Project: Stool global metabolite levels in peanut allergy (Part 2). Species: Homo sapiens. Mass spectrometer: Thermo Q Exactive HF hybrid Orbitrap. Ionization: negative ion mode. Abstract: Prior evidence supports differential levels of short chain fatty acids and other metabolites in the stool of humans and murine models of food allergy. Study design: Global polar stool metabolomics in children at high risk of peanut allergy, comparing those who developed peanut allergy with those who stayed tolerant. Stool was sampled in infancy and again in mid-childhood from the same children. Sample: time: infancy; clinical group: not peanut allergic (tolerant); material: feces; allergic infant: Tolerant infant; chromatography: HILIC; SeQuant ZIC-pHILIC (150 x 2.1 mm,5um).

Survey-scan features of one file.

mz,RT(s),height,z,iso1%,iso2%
240.081,387,8.3e4,-,-,-
134.065,388,1.9e5,-,-,-
221.066,388,1.9e5,-,-,-
267.124,388,1.8e5,-,-,-
185.574,388,1.1e5,-,-,-
431.222,388,1.1e5,-,-,-
117.055,388,9.4e4,-,-,-
243.098,388,8.0e4,-,-,-
134.046,388,7.5e4,-,-,-
169.017,388,3.7e4,-,-,-
326.124,390,1.9e5,-,-,-
377.156,390,1.9e5,-,-,-
141.054,390,1.1e5,-,-,-
174.055,390,1.1e5,-,-,-
381.192,390,9.9e4,-,-,-
129.019,390,9.3e4,-,-,-
197.056,390,9.1e4,-,-,-
159.029,390,8.5e4,-,-,-
73.044,390,6.5e4,-,-,-
124.999,390,6.1e4,-,-,-
228.033,392,1.5e5,-,-,-
88.048,392,1.3e5,-,-,-
125.000,392,1.1e5,-,-,-
250.104,392,9.5e4,-,-,-
215.128,392,9.2e4,-,-,-
157.087,392,9.1e4,-,-,-
230.066,392,7.7e4,-,-,-
189.040,392,6.6e4,-,-,-
493.208,392,4.6e4,-,-,-
127.076,393,1.4e5,-,-,-
388.173,393,1.2e5,-,-,-
144.558,393,1.1e5,-,-,-
129.018,393,9.7e4,-,-,-
133.057,393,7.7e4,-,-,-
107.060,393,7.7e4,-,-,-
173.045,393,7.6e4,-,-,-
230.101,393,7.5e4,-,-,-
115.039,393,6.0e4,-,-,-
299.125,393,5.9e4,-,-,-
270.142,393,5.3e4,-,-,-
371.266,393,5.2e4,-,-,-
107.879,393,5.2e4,-,-,-
319.130,393,5.2e4,-,-,-
421.259,393,4.9e4,-,-,-
414.151,393,4.6e4,-,-,-
121.785,393,3.8e4,-,-,-
290.124,395,1.8e5,-,-,-
392.113,395,1.1e5,-,-,-
215.056,395,1.0e5,-,-,-
115.039,395,8.3e4,-,-,-
156.041,395,7.3e4,-,-,-
210.125,395,7.2e4,2,35,-
130.086,395,7.0e4,-,-,-
135.044,395,6.4e4,-,-,-
154.014,395,5.8e4,-,-,-
201.040,395,5.3e4,-,-,-
192.592,395,4.9e4,-,-,-
103.998,395,4.5e4,-,-,-
258.077,395,4.3e4,-,-,-
144.066,396,1.4e5,-,-,-
117.055,396,1.1e5,-,-,-
168.013,396,9.1e4,-,-,-
251.078,396,9.0e4,-,-,-
162.065,396,7.8e4,-,-,-
150.055,396,6.0e4,-,-,-
213.124,396,5.4e4,-,-,-
400.172,396,4.7e4,-,-,-
229.071,396,4.7e4,-,-,-
165.978,396,4.6e4,-,-,-
91.054,396,4.5e4,-,-,-
407.146,396,4.4e4,-,-,-
217.108,396,3.9e4,-,-,-
128.035,396,3.8e4,-,-,-
144.558,398,1.3e5,-,-,-
191.055,398,8.2e4,-,-,-
145.050,398,7.7e4,-,-,-
243.149,398,6.7e4,-,-,-
114.054,398,6.6e4,-,-,-
311.077,398,5.8e4,-,-,-
129.055,398,5.7e4,-,-,-
91.039,398,5.4e4,-,-,-
359.146,398,5.4e4,-,-,-
147.029,398,5.3e4,-,-,-
75.008,398,4.9e4,-,-,-
84.950,398,4.7e4,-,-,-
345.177,398,4.3e4,-,-,-
82.953,399,1.9e5,-,-,-
188.074,399,1.6e5,-,-,-
240.087,399,1.1e5,-,-,-
142.050,399,9.3e4,-,-,-
93.000,399,8.2e4,-,-,-
191.056,399,6.1e4,-,-,-
244.083,399,5.8e4,-,-,-
309.050,399,5.6e4,-,-,-
190.017,399,5.5e4,-,-,-
216.077,399,5.5e4,-,-,-
272.125,399,5.1e4,-,-,-
315.167,399,3.8e4,-,-,-
232.119,400,1.8e5,-,-,-
410.150,400,1.2e5,1,30,-
119.034,400,1.0e5,-,-,-
88.039,400,8.4e4,-,-,-
116.071,400,7.4e4,-,-,-
174.040,400,5.9e4,-,-,-
378.160,400,5.6e4,-,-,-
302.088,400,4.4e4,-,-,-
169.050,400,4.3e4,-,-,-
238.072,401,1.4e5,-,-,-
164.057,401,1.2e5,-,-,-
175.024,401,1.1e5,-,-,-
262.083,401,8.7e4,-,-,-
169.061,401,8.6e4,-,-,-
274.141,401,7.8e4,-,-,-
223.064,401,6.9e4,-,-,-
96.969,401,6.7e4,-,-,-
493.160,401,6.6e4,-,-,-
141.055,401,6.5e4,-,-,-
221.067,401,6.3e4,-,-,-
235.075,401,6.2e4,-,-,-
277.083,401,5.5e4,-,-,-
95.979,401,4.9e4,-,-,-
326.241,401,4.5e4,-,-,-
281.114,401,4.3e4,-,-,-
218.066,401,4.1e4,-,-,-
114.935,401,3.7e4,-,-,-
93.000,403,8.4e4,-,-,-
232.082,403,7.7e4,-,-,-
101.023,403,6.1e4,-,-,-
196.061,403,5.6e4,-,-,-
210.126,403,5.1e4,-,-,-
123.901,403,4.4e4,-,-,-
121.029,405,2.2e5,-,-,-
115.076,405,1.2e5,-,-,-
186.048,405,9.0e4,-,-,-
147.029,405,7.2e4,-,-,-
167.021,405,6.5e4,-,-,-
348.118,405,6.4e4,-,-,-
410.087,405,5.3e4,-,-,-
186.077,405,4.8e4,-,-,-
257.082,405,4.0e4,-,-,-
312.120,405,3.7e4,-,-,-
144.066,406,1.8e5,-,-,-
173.045,406,8.5e4,-,-,-
165.055,406,7.7e4,-,-,-
90.970,406,7.3e4,-,-,-
145.050,406,6.7e4,-,-,-
159.077,406,6.6e4,-,-,-
175.061,406,6.2e4,-,-,-
114.019,406,4.1e4,-,-,-
225.026,408,2.5e5,-,-,-
167.034,408,8.3e4,-,-,-
188.074,408,7.8e4,-,-,-
135.044,408,7.5e4,-,-,-
95.979,408,6.6e4,-,-,-
326.029,408,5.1e4,-,-,-
553.234,408,4.1e4,-,-,-
100.039,408,4.0e4,-,-,-
143.107,409,1.5e5,-,-,-
193.582,409,1.0e5,2,30,-
133.057,409,9.4e4,-,-,-
169.062,409,6.8e4,-,-,-
106.040,409,5.0e4,-,-,-
235.170,409,5.0e4,-,-,-
233.154,409,3.8e4,-,-,-
114.936,409,3.7e4,-,-,-
225.124,410,2.4e5,1,14,-
133.086,410,1.4e5,-,-,-
322.141,410,1.3e5,1,21,-
210.088,410,1.3e5,-,-,-
211.028,410,8.9e4,-,-,-
199.072,410,7.9e4,-,-,-
268.094,410,7.8e4,-,-,-
390.134,410,6.0e4,-,-,-
234.098,410,5.0e4,-,-,-
203.055,410,4.9e4,-,-,-
160.040,410,4.7e4,-,-,-
110.024,410,3.9e4,-,-,-
383.207,412,2.3e5,1,28,-
469.157,412,1.9e5,1,24,-
162.066,412,1.6e5,-,-,-
303.102,412,1.5e5,1,18,-
306.058,412,8.5e4,-,-,-
187.072,412,7.1e4,-,-,-
232.119,412,5.8e4,-,-,-
142.086,412,5.4e4,-,-,-
147.029,412,5.3e4,-,-,-
125.035,412,5.0e4,-,-,-
239.067,412,5.0e4,-,-,-
129.055,412,4.1e4,-,-,-
129.091,412,3.9e4,-,-,-
197.585,412,3.7e4,-,-,-
215.023,413,2.4e5,-,-,-
137.024,413,9.6e4,-,-,-
88.039,413,7.1e4,-,-,-
167.035,413,5.3e4,-,-,-
173.093,413,4.6e4,-,-,-
151.047,413,3.9e4,-,-,-
552.231,414,1.5e5,-,-,-
156.030,414,6.7e4,-,-,-
165.055,414,5.7e4,-,-,-
184.072,414,5.3e4,-,-,-
166.079,414,4.4e4,-,-,-
126.017,414,4.1e4,-,-,-
270.109,414,4.1e4,-,-,-
389.131,414,3.8e4,-,-,-
135.066,416,2.0e5,-,-,-
287.150,416,1.3e5,-,-,-
121.057,416,7.3e4,-,-,-
142.087,416,6.0e4,-,-,-
135.045,416,5.6e4,-,-,-
123.901,416,4.2e4,-,-,-
116.071,418,1.2e5,-,-,-
324.023,418,1.0e5,-,-,-
231.098,418,7.6e4,-,-,-
145.050,418,7.0e4,-,-,-
196.061,418,4.6e4,-,-,-
175.061,418,4.5e4,-,-,-
143.034,418,4.2e4,-,-,-
94.963,418,4.1e4,-,-,-
314.136,418,3.8e4,-,-,-
150.023,418,3.8e4,-,-,-
164.035,419,1.6e5,-,-,-
279.072,419,7.8e4,-,-,-
273.088,419,7.6e4,-,-,-
92.021,419,5.6e4,-,-,-
110.024,419,5.0e4,-,-,-
201.088,419,4.3e4,-,-,-
265.093,421,9.3e4,-,-,-
205.071,421,7.7e4,-,-,-
248.114,421,7.3e4,-,-,-
103.998,421,5.6e4,-,-,-
304.151,421,4.0e4,-,-,-
159.041,421,4.0e4,-,-,-
204.033,421,3.9e4,-,-,-
144.066,421,3.8e4,-,-,-
127.076,422,8.9e4,-,-,-
121.057,422,8.9e4,-,-,-
116.071,422,8.8e4,-,-,-
96.969,422,7.0e4,-,-,-
128.034,422,5.1e4,-,-,-
75.044,422,4.2e4,-,-,-
165.114,422,4.1e4,-,-,-
311.114,422,3.8e4,-,-,-
405.206,424,1.1e5,-,-,-
91.039,424,8.1e4,-,-,-
144.030,424,5.2e4,-,-,-
357.251,424,4.9e4,-,-,-
125.035,424,4.5e4,-,-,-
129.091,424,3.8e4,-,-,-
239.113,425,1.8e5,1,11,-
241.083,425,1.7e5,-,-,-
133.086,425,1.6e5,-,-,-
176.056,425,1.5e5,-,-,-
73.017,425,1.4e5,-,-,-
106.040,425,7.6e4,-,-,-
163.024,425,7.5e4,-,-,-
266.060,425,6.6e4,-,-,-
98.024,425,5.7e4,-,-,-
228.051,425,4.6e4,-,-,-
173.095,425,4.0e4,-,-,-
240.054,427,5.3e4,-,-,-
251.104,427,5.0e4,-,-,-
87.008,428,5.6e4,-,-,-
254.067,428,4.0e4,-,-,-
225.026,430,2.1e5,1,10,-
143.034,430,4.6e4,-,-,-
96.976,430,4.0e4,-,-,-
187.109,430,3.9e4,-,-,-
149.045,431,1.8e5,-,-,-
203.103,431,1.7e5,1,10,-
144.030,431,5.1e4,-,-,-
212.056,432,2.4e5,-,-,-
293.143,432,7.5e4,-,-,-
189.040,432,5.3e4,-,-,-
89.039,432,5.0e4,-,-,-
387.141,432,4.7e4,-,-,-
158.045,432,3.9e4,-,-,-
282.110,433,1.2e5,-,-,-
259.082,433,8.1e4,-,-,-
90.027,433,7.1e4,-,-,-
103.998,433,6.2e4,-,-,-
288.109,433,5.8e4,-,-,-
96.976,433,4.8e4,-,-,-
439.073,433,4.6e4,-,-,-
203.056,433,4.3e4,-,-,-
127.076,435,9.1e4,-,-,-
135.044,435,5.4e4,-,-,-
85.028,435,4.5e4,-,-,-
94.963,435,3.8e4,-,-,-
121.029,436,1.5e5,-,-,-
107.049,436,7.0e4,-,-,-
244.094,436,4.7e4,-,-,-
261.061,436,4.2e4,-,-,-
222.077,437,1.7e5,-,-,-
253.119,437,8.0e4,-,-,-
216.087,437,8.0e4,-,-,-
518.235,437,8.0e4,-,-,-
114.055,437,6.9e4,-,-,-
205.072,437,6.7e4,-,-,-
95.979,437,6.0e4,-,-,-
71.013,437,5.5e4,-,-,-
89.038,437,5.4e4,-,-,-
398.156,437,4.8e4,-,-,-
204.051,437,4.6e4,-,-,-
131.034,437,4.4e4,-,-,-
244.119,437,4.1e4,-,-,-
205.035,439,9.5e4,-,-,-
149.081,439,5.9e4,-,-,-
90.027,439,5.3e4,-,-,-
101.023,440,1.1e5,-,-,-
115.039,440,5.3e4,-,-,-
202.072,442,5.8e4,-,-,-
273.127,443,7.0e4,-,-,-
89.008,443,5.2e4,-,-,-
146.045,443,4.4e4,-,-,-
87.029,443,3.7e4,-,-,-
247.046,444,5.3e4,-,-,-
133.050,444,5.2e4,-,-,-
100.039,444,4.1e4,-,-,-
145.050,444,3.8e4,-,-,-
184.072,445,2.0e5,-,-,-
200.056,445,1.6e5,-,-,-
251.077,445,1.0e5,-,-,-
90.027,445,5.3e4,-,-,-
390.134,445,5.2e4,-,-,-
357.072,445,5.0e4,-,-,-
194.563,445,4.2e4,-,-,-
103.998,445,4.1e4,-,-,-
114.935,445,3.8e4,-,-,-
315.120,445,3.7e4,-,-,-
245.066,447,6.3e4,-,-,-
115.039,447,5.3e4,-,-,-
280.105,447,5.3e4,-,-,-
123.901,447,4.6e4,-,-,-
119.034,448,8.3e4,-,-,-
94.029,448,7.5e4,-,-,-
131.090,448,6.6e4,-,-,-
131.034,450,4.7e4,-,-,-
317.150,450,3.8e4,-,-,-
106.040,451,5.1e4,-,-,-
116.071,451,4.8e4,-,-,-
229.083,451,4.1e4,-,-,-
210.088,452,1.6e5,-,-,-
150.066,452,1.1e5,2,17,-
355.136,452,8.0e4,-,-,-
128.053,452,7.6e4,-,-,-
94.029,452,5.7e4,-,-,-
143.034,452,3.8e4,-,-,-
111.019,454,1.6e5,-,-,-
115.076,454,1.3e5,-,-,-
127.076,454,9.8e4,-,-,-
359.157,454,5.6e4,-,-,-
130.059,454,5.3e4,-,-,-
227.067,454,4.6e4,-,-,-
261.109,454,4.2e4,-,-,-
635.309,454,3.8e4,1,50,-
129.055,454,3.7e4,-,-,-
114.055,455,5.2e4,-,-,-
91.039,455,4.5e4,-,-,-
214.083,456,1.1e5,-,-,-
368.083,456,7.5e4,-,-,-
267.124,456,6.6e4,-,-,-
88.039,456,4.9e4,-,-,-
521.237,456,4.4e4,-,-,-
170.057,458,8.2e4,-,-,-
101.023,458,8.0e4,-,-,-
219.077,458,5.6e4,-,-,-
229.083,458,5.2e4,-,-,-
106.040,458,4.0e4,-,-,-
146.965,459,1.1e5,-,-,-
244.032,459,7.4e4,-,-,-
96.969,459,4.8e4,-,-,-
300.093,459,4.1e4,-,-,-
183.102,459,4.0e4,-,-,-
115.076,460,1.7e5,-,-,-
135.011,460,1.6e5,-,-,-
324.144,460,8.9e4,-,-,-
115.039,460,7.0e4,-,-,-
382.133,460,4.6e4,-,-,-
98.024,460,4.2e4,-,-,-
123.988,462,2.4e5,-,-,-
121.057,462,1.5e5,-,-,-
306.119,462,1.5e5,-,-,-
358.198,462,1.0e5,-,-,-
135.044,462,7.8e4,-,-,-
223.097,462,5.1e4,-,-,-
88.047,464,7.5e4,-,-,-
116.071,464,5.5e4,-,-,-
111.044,464,4.9e4,-,-,-
325.140,465,1.5e5,1,18,-
168.071,465,5.1e4,-,-,-
481.083,467,2.1e5,-,-,-
171.558,467,1.9e5,-,-,-
245.139,467,1.7e5,-,-,-
127.076,467,1.4e5,-,-,-
189.593,467,1.3e5,-,-,-
310.097,467,1.2e5,-,-,-
122.065,467,9.1e4,-,-,-
196.072,467,8.9e4,-,-,-
155.001,467,8.3e4,-,-,-
